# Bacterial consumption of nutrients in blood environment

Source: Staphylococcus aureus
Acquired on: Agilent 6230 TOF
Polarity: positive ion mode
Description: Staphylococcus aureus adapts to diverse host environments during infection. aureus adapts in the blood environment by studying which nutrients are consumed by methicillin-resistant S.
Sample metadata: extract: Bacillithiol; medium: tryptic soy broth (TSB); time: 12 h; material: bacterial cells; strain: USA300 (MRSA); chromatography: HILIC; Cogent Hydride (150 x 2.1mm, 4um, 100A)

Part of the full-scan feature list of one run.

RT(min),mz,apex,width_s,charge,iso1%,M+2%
2.77,204.091,1.3e5,12,-,-,-
2.77,285.112,1.3e5,11,1,14,-
2.77,79.021,1.1e5,10,-,-,-
2.77,302.127,8.6e4,10,-,-,-
2.77,745.501,8.6e4,55,1,46,12
2.96,394.178,1.6e5,10,1,20,-
2.97,284.106,6.7e4,10,-,-,-
3.04,311.140,7.1e5,10,1,14,2
3.04,181.101,3.2e5,7,-,-,-
3.06,123.056,3.3e6,7,-,-,-
3.06,164.085,5.8e5,7,-,-,-
3.06,305.135,3.2e5,8,-,-,-
3.06,124.086,2.6e5,112,-,-,-
3.06,289.157,1.9e5,8,1,15,-
3.06,353.128,1.1e5,81,1,21,-
3.06,599.281,8.5e4,7,1,28,7
3.06,349.145,7.0e4,54,1,25,-
3.06,489.216,5.7e4,235,-,-,-
3.07,349.185,5.2e4,14,1,20,-
3.14,384.159,7.2e4,233,-,-,-
3.19,365.159,8.6e4,28,-,-,-
3.62,383.154,3.1e5,234,-,-,-
3.67,259.110,1.1e5,11,1,15,-
3.69,847.552,6.9e4,13,1,52,15
3.69,825.570,5.7e4,14,1,48,15
3.89,184.074,5.5e4,8,-,-,-
3.96,263.108,9.6e4,116,-,-,-
4.01,205.065,1.5e5,117,-,-,-
4.01,246.092,1.5e5,115,-,-,-
4.01,399.314,5.3e4,233,-,-,-
4.09,568.463,1.2e5,16,1,36,12
4.09,554.447,6.8e4,16,1,34,14
4.19,540.432,2.0e5,14,1,36,7
4.25,151.088,1.1e5,9,-,-,-
4.39,204.093,9.3e4,9,-,-,-
4.42,282.126,1.8e5,10,-,-,-
4.42,453.350,6.6e4,11,1,29,-
4.44,475.333,9.5e5,9,1,28,5
4.44,298.104,3.5e5,10,1,15,6
4.54,468.448,5.1e5,13,1,31,6
